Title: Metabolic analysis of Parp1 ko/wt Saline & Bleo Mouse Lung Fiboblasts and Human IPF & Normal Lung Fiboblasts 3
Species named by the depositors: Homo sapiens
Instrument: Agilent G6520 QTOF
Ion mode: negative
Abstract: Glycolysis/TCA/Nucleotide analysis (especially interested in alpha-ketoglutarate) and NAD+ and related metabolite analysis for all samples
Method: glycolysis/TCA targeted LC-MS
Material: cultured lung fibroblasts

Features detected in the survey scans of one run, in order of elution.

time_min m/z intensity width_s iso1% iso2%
28.15 262.058 6.9e2 6 - -
28.15 234.923 6.4e2 36 - -
28.17 297.150 8.4e2 12 - -
28.17 487.283 8.4e2 20 - -
28.17 299.000 7.7e2 17 - -
28.17 236.176 5.8e2 9 - -
28.17 233.921 4.9e2 8 - -
28.17 130.085 4.9e2 10 - -
28.18 250.982 6.2e2 31 - -
28.18 711.474 5.2e2 24 - -
28.18 280.974 5.1e2 4 - -
28.20 723.492 5.4e2 5 - -
28.20 883.998 5.0e2 9 - -
28.22 978.976 7.4e2 55 - -
28.22 132.997 6.0e2 17 - -
28.22 884.008 5.7e2 53 - -
28.22 286.102 5.2e2 18 - -
28.23 68.995 7.2e2 26 - -
28.23 130.088 7.0e2 27 - -
28.23 250.035 6.3e2 6 - -
28.23 305.246 5.4e2 29 - -
28.25 288.908 1.0e3 46 - -
28.27 195.030 9.4e2 20 - -
28.27 137.891 9.4e2 63 - -
28.27 174.988 7.6e2 18 - -
28.27 272.884 7.3e2 11 - -
28.27 211.064 7.1e2 15 - -
28.27 312.906 5.9e2 13 - -
28.27 219.844 5.6e2 20 - -
28.28 709.942 5.3e2 49 - -
28.30 1008.004 9.7e2 67 - -
28.32 941.004 7.4e2 44 - -
28.32 325.181 6.8e2 9 - -
28.32 725.526 6.4e2 8 - -
28.32 603.954 6.1e2 26 - -
28.32 250.979 6.0e2 15 - -
28.32 347.009 5.9e2 19 - -
28.33 150.936 7.1e2 23 - -
28.35 225.078 5.9e2 18 - -
28.35 254.218 5.9e2 16 - -
28.37 176.985 6.6e2 9 - -
28.37 236.173 6.1e2 21 - -
28.37 262.063 5.9e2 19 - -
28.38 176.897 7.9e2 8 - -
28.38 435.085 7.0e2 13 - -
28.38 279.161 6.9e2 33 - -
28.38 724.483 5.5e2 11 - -
28.38 663.344 4.9e2 17 - -
28.40 978.966 8.5e2 16 - -
28.40 330.917 4.9e2 11 - -
28.43 116.970 1.0e3 59 - -
28.43 177.038 9.9e2 16 - -
28.43 345.089 8.8e2 13 - -
28.43 155.945 6.5e2 20 - -
28.43 724.492 6.0e2 20 - -
28.45 174.057 7.4e2 41 - -
28.45 209.064 7.2e2 12 - -
28.45 312.172 7.1e2 17 - -
28.45 116.073 5.1e2 20 - -
28.45 796.027 5.1e2 15 - -
28.45 387.021 5.0e2 15 - -
28.47 158.123 5.6e2 9 - -
28.47 156.943 5.3e2 17 - -
28.48 417.073 8.6e2 15 - -
28.50 209.069 9.0e2 26 - -
28.50 423.087 6.8e2 15 - -
28.50 897.021 5.5e2 31 - -
28.50 280.981 5.0e2 15 - -
28.52 487.289 5.9e2 7 - -
28.52 92.927 5.7e2 12 - -
28.52 351.216 5.0e2 9 - -
28.53 137.892 8.9e2 13 - -
28.53 982.312 6.8e2 11 - -
28.53 255.824 6.0e2 13 - -
28.55 199.170 8.4e2 19 - -
28.55 305.021 7.8e2 49 - -
28.55 388.127 6.9e2 9 - -
28.55 242.216 6.1e2 8 - -
28.56 269.246 8.0e2 27 - -
28.56 312.168 6.5e2 8 - -
28.56 155.946 5.6e2 15 - -
28.58 271.156 9.4e2 43 - -
28.58 288.909 6.7e2 23 - -
28.58 661.366 5.0e2 30 - -
28.58 470.260 5.0e2 4 - -
28.58 158.084 4.9e2 10 - -
28.60 242.175 5.1e2 10 - -
28.61 250.039 7.0e2 25 - -
28.61 711.471 5.7e2 8 79 -
28.61 233.926 5.2e2 12 - -
28.63 174.986 8.1e2 12 - -
28.63 978.983 6.5e2 11 - -
28.65 258.919 1.0e3 26 - -
28.65 345.089 9.6e2 9 - -
28.65 728.994 9.3e2 30 - -
28.65 423.092 8.2e2 143 - -
28.65 196.903 7.8e2 32 - -
28.65 279.231 6.9e2 49 - -
28.65 183.004 6.3e2 44 - -
28.65 156.943 5.2e2 9 - -
28.65 249.154 5.2e2 9 - -
28.65 472.250 4.9e2 17 - -
28.66 177.040 9.0e2 9 - -
28.66 286.103 7.5e2 17 - -
28.66 723.497 5.9e2 6 - -
28.66 883.999 5.4e2 10 - -
28.66 142.017 5.4e2 5 - -
28.66 330.916 5.2e2 17 - -
28.68 316.058 7.4e2 17 - -
28.70 223.020 7.5e2 22 - -
28.70 724.481 7.2e2 18 - -
28.70 271.089 6.9e2 9 - -
28.71 209.066 8.1e2 6 - -
28.71 1010.022 5.3e2 53 - -
28.71 711.974 4.9e2 20 - -
28.73 316.061 7.3e2 60 - -
28.75 279.161 6.7e2 20 - -
28.75 757.980 6.5e2 27 - -
28.75 234.918 6.2e2 6 - -
28.75 347.008 5.8e2 11 - -
28.75 351.218 5.3e2 33 - -
28.75 357.932 5.2e2 24 - -
28.76 325.015 1.0e3 31 - -
28.76 280.979 5.3e2 27 - -
28.80 1007.992 8.5e2 9 - -
28.80 176.986 7.3e2 17 - -
28.80 257.821 5.4e2 11 - -
28.81 209.069 8.5e2 8 - -
28.81 250.980 6.3e2 8 - -
28.81 312.172 5.5e2 16 - -
28.85 195.032 8.9e2 12 - -
28.85 152.931 5.8e2 13 - -
28.86 299.002 6.9e2 27 - -
28.86 603.955 6.5e2 29 - -
28.86 310.989 4.9e2 20 - -
28.88 345.088 8.4e2 10 - -
28.88 994.027 6.8e2 20 - -
28.88 1080.009 6.7e2 26 - -
28.88 249.972 5.0e2 6 - -
28.88 118.971 4.9e2 14 - -
28.90 192.954 5.4e2 10 - -
28.90 113.020 5.2e2 20 - -
28.91 112.984 1.0e3 6 - -
28.91 608.103 6.0e2 49 54 -
28.91 191.019 5.4e2 16 - -
28.91 271.229 4.9e2 10 - -
28.93 309.173 5.6e2 41 - -
28.93 267.230 5.1e2 8 - -
28.95 339.032 7.3e2 20 - -
28.95 709.945 6.3e2 20 - -
28.95 115.039 5.1e2 14 - -
28.96 196.904 8.3e2 25 - -
28.96 272.880 7.9e2 15 - -
28.96 724.984 7.1e2 41 - -
28.96 132.996 5.9e2 11 - -
28.96 270.938 5.2e2 9 - -
28.98 1008.006 1.1e3 14 - -
28.98 150.935 6.4e2 38 - -
28.98 286.103 6.1e2 14 - -
28.98 279.163 5.7e2 34 - -
28.98 470.250 5.6e2 8 - -
28.98 725.991 5.4e2 22 - -
29.00 173.956 9.9e2 41 - -
29.00 174.054 5.9e2 16 - -
29.00 329.092 5.7e2 27 - -
29.00 209.932 5.2e2 32 - -
29.01 723.482 6.1e2 28 - -
29.01 187.097 5.1e2 22 - -
29.03 711.469 5.2e2 15 - -
29.03 347.088 5.1e2 25 - -
29.05 274.050 1.0e3 12 - -
29.05 112.986 8.9e2 28 - -
29.05 357.929 5.4e2 11 - -
29.05 699.474 5.3e2 20 - -
29.06 724.488 8.1e2 30 - -
29.06 151.052 7.9e2 54 - -
29.06 255.820 6.2e2 10 - -
29.06 176.986 5.7e2 5 - -
29.08 150.934 5.9e2 28 - -
29.08 388.132 5.8e2 22 - -
29.08 113.019 5.8e2 9 - -
29.08 341.000 4.9e2 7 - -
29.10 288.909 7.4e2 12 - -
29.10 298.996 7.1e2 10 - -
29.10 347.009 5.1e2 22 - -
29.11 271.156 7.3e2 34 - -
29.11 130.086 6.6e2 12 - -
29.13 223.020 8.1e2 27 - -
29.13 725.508 7.7e2 67 - -
29.13 723.497 5.0e2 11 - -
29.14 712.483 6.6e2 39 - -
29.14 185.152 5.1e2 6 - -
29.16 316.064 5.7e2 7 - -
29.18 325.180 6.2e2 7 - -
29.18 257.822 5.9e2 15 - -
29.18 487.285 5.1e2 8 - -
29.18 197.807 5.0e2 43 - -
29.19 693.970 9.2e2 28 - -
29.19 715.977 7.0e2 30 - -
29.19 305.015 6.3e2 11 - -
29.19 968.993 5.6e2 16 - -
29.19 963.007 5.5e2 8 - -
29.19 909.055 5.1e2 82 - -
29.21 268.155 5.2e2 7 - -
29.21 470.252 5.0e2 17 - -
29.23 199.168 8.7e2 80 - -
29.24 325.013 8.9e2 9 - -
29.24 242.175 7.1e2 37 - -
29.24 132.997 5.1e2 16 - -
29.26 1046.005 6.8e2 90 - -
29.26 312.170 6.7e2 39 - -
29.26 796.020 6.7e2 28 - -
29.26 305.022 6.0e2 8 - -
29.26 858.976 5.6e2 20 - -
29.28 262.060 9.3e2 24 - -
29.28 897.014 8.9e2 18 - -
29.28 192.910 7.1e2 28 - -
29.28 710.467 5.0e2 32 - -
29.28 152.933 4.9e2 11 - -
29.29 174.990 8.7e2 29 - -
29.29 593.975 5.6e2 7 - -
29.31 211.064 7.5e2 33 - -
29.31 603.957 7.2e2 62 - -
29.31 92.927 6.8e2 68 - -
29.31 726.509 5.6e2 14 - -
29.31 279.160 5.1e2 5 - -
29.33 1008.007 9.8e2 10 - -
29.33 316.060 8.1e2 4 - -
29.33 984.995 6.2e2 24 - -
29.33 710.968 6.1e2 47 - -
29.36 288.910 5.5e2 5 - -
29.38 191.018 5.2e2 15 - -
29.38 279.231 5.0e2 21 - -
29.38 185.153 5.0e2 19 - -
29.39 209.068 8.2e2 34 - -
29.39 723.483 7.8e2 86 - -
29.39 435.081 7.5e2 63 - -
29.39 279.163 6.5e2 7 - -
29.39 1080.013 6.0e2 15 - -
29.41 711.972 6.3e2 38 89 -
29.43 274.049 1.1e3 16 - -
29.43 270.938 6.4e2 22 - -
29.44 725.497 7.8e2 23 66 -
29.44 388.126 6.5e2 9 - -
29.44 249.158 6.2e2 40 - -
29.44 192.957 5.9e2 33 - -
29.44 174.057 5.5e2 10 - -
29.44 347.012 4.9e2 9 - -
29.48 757.975 6.7e2 29 - -
29.49 723.471 5.7e2 9 - -
29.49 1010.027 5.2e2 49 - -
29.51 177.039 1.0e3 57 - -
29.51 223.024 8.7e2 5 - -
29.51 305.019 6.4e2 10 - -
29.51 150.938 6.1e2 12 - -
29.51 134.999 5.5e2 18 - -
29.51 1005.012 4.9e2 27 - -
29.53 112.984 1.0e3 44 - -
29.53 298.999 8.3e2 9 - -
29.53 255.824 6.5e2 22 - -
29.53 276.051 6.4e2 11 - -
29.54 155.947 5.0e2 10 - -
29.56 297.150 9.5e2 9 - -
29.56 262.063 6.3e2 18 - -
29.58 711.477 7.8e2 42 - -
29.58 269.244 6.6e2 11 - -
29.58 250.979 4.9e2 16 - -
29.59 129.089 8.4e2 6 - -
29.59 196.901 7.4e2 7 - -
29.61 1062.010 9.3e2 11 - -
29.63 223.020 7.4e2 25 - -
29.63 796.023 7.1e2 34 - -
29.63 357.926 5.6e2 7 - -
29.64 726.506 6.1e2 10 - -
29.64 174.057 5.8e2 9 - -
29.64 347.088 5.6e2 6 - -
29.66 250.038 7.5e2 40 - -
29.66 276.045 5.8e2 11 - -
29.68 299.002 1.0e3 11 - -
29.68 710.469 5.8e2 21 - -
29.68 303.230 4.9e2 18 - -
29.71 736.480 4.9e2 48 107 -
29.73 713.488 6.5e2 57 39 -
29.73 270.940 5.4e2 14 - -
29.74 129.091 1.0e3 87 - -
29.74 271.085 8.7e2 48 - -
29.74 129.050 5.5e2 17 - -
29.74 257.237 5.2e2 24 - -
29.74 305.247 5.0e2 28 - -
29.76 325.015 1.0e3 33 - -
29.76 608.599 7.6e2 18 - -
29.76 113.020 6.3e2 28 - -
29.77 272.881 7.8e2 34 - -
29.79 192.068 8.7e2 6 - -
29.79 723.977 6.9e2 33 - -
29.81 388.133 5.7e2 23 - -
29.81 737.491 5.6e2 56 - -
29.81 135.033 5.3e2 18 - -
29.82 152.933 6.7e2 37 - -
29.82 305.022 6.4e2 9 - -
29.84 1046.003 7.5e2 88 - -
29.86 196.904 8.2e2 23 - -
29.86 286.101 7.8e2 30 - -
29.86 225.079 7.3e2 20 - -
29.86 209.934 6.9e2 32 - -
29.86 242.217 6.6e2 11 - -
29.86 183.006 5.4e2 28 - -
29.86 757.973 5.4e2 14 - -
29.87 174.987 8.7e2 24 - -
29.87 347.005 6.2e2 17 - -
29.87 132.996 5.5e2 40 - -
29.87 435.084 5.4e2 8 - -
29.89 271.154 7.2e2 22 - -
29.89 309.173 5.4e2 26 - -
29.89 250.983 5.3e2 10 - -
29.89 116.073 5.1e2 22 - -
29.89 138.019 5.1e2 64 - -
29.91 269.247 7.1e2 17 - -
29.91 303.231 5.4e2 18 - -
29.92 312.167 7.3e2 9 - -
29.92 297.243 5.7e2 11 - -
29.94 424.098 5.4e2 9 - -
29.94 277.047 5.2e2 30 - -
29.97 417.073 9.8e2 134 - -
29.97 339.025 7.3e2 8 - -
29.97 211.067 7.0e2 12 - -
29.97 701.491 5.1e2 35 - -
29.99 225.080 7.8e2 8 - -
29.99 191.018 6.8e2 19 - -
29.99 329.091 6.2e2 13 - -
29.99 316.059 5.8e2 27 - -
29.99 437.104 5.0e2 40 - -
30.01 279.163 7.1e2 29 - -
30.01 351.223 5.4e2 6 - -
30.02 269.243 8.5e2 8 - -
30.02 187.098 8.3e2 11 - -
30.02 712.983 6.4e2 28 - -
30.04 299.003 7.4e2 19 - -
30.04 325.183 7.4e2 64 - -
30.04 196.906 7.3e2 15 - -
30.06 799.136 5.4e2 15 - -
30.09 271.084 8.1e2 18 - -
30.09 388.818 5.3e2 17 - -
30.09 858.975 5.1e2 16 - -
30.11 388.127 5.8e2 13 - -
30.11 310.995 5.6e2 13 - -
30.11 757.975 5.5e2 7 - -
30.11 135.000 5.4e2 17 - -
30.11 1010.016 5.2e2 62 - -
30.12 271.087 6.7e2 10 - -
30.14 271.157 6.9e2 55 - -
30.14 152.932 6.8e2 10 - -
30.14 154.996 6.4e2 14 - -
30.14 347.090 5.8e2 9 - -
30.14 312.175 5.5e2 17 - -
30.14 276.050 5.5e2 56 - -
30.14 316.065 5.1e2 12 - -
30.16 1006.985 5.5e2 32 - -
30.16 195.809 5.2e2 27 - -
30.19 262.062 7.5e2 42 - -
30.19 250.037 7.3e2 13 - -
30.19 593.977 5.8e2 20 - -
30.19 116.072 5.0e2 34 - -
30.21 725.505 1.0e3 35 - -
30.21 174.056 6.6e2 31 - -
30.21 711.479 6.4e2 39 - -
30.22 211.063 7.3e2 13 - -
30.22 709.941 7.1e2 119 - -
30.24 177.041 8.6e2 20 - -
30.24 286.103 6.4e2 27 - -
30.24 341.009 5.7e2 9 - -
30.24 303.229 5.0e2 25 - -
30.26 257.821 5.2e2 14 - -
30.27 329.088 6.7e2 15 - -
30.27 155.945 5.3e2 6 - -
30.29 176.987 6.5e2 13 - -
30.29 209.934 6.2e2 40 - -
30.29 711.973 5.6e2 27 - -
30.29 250.041 5.6e2 7 - -
30.29 481.960 5.2e2 16 - -
30.29 309.170 5.1e2 12 - -
30.31 724.492 9.4e2 21 - -
30.31 177.038 9.0e2 8 - -
30.31 279.230 6.6e2 9 - -
30.31 316.064 6.3e2 18 - -
30.31 195.035 5.2e2 8 - -
30.32 286.908 7.4e2 10 - -
30.34 121.037 8.6e2 8 - -
30.34 117.018 5.7e2 14 - -
30.34 487.290 5.6e2 9 - -
30.34 158.083 5.6e2 11 - -
30.34 989.025 5.2e2 9 - -
30.34 960.987 4.9e2 21 - -
30.35 199.168 7.5e2 26 - -
30.35 388.135 6.9e2 15 - -
30.37 211.061 7.0e2 6 - -
30.37 347.083 6.7e2 22 - -
30.37 154.994 5.7e2 13 - -
30.37 192.956 5.2e2 21 - -
30.37 593.982 5.0e2 13 - -
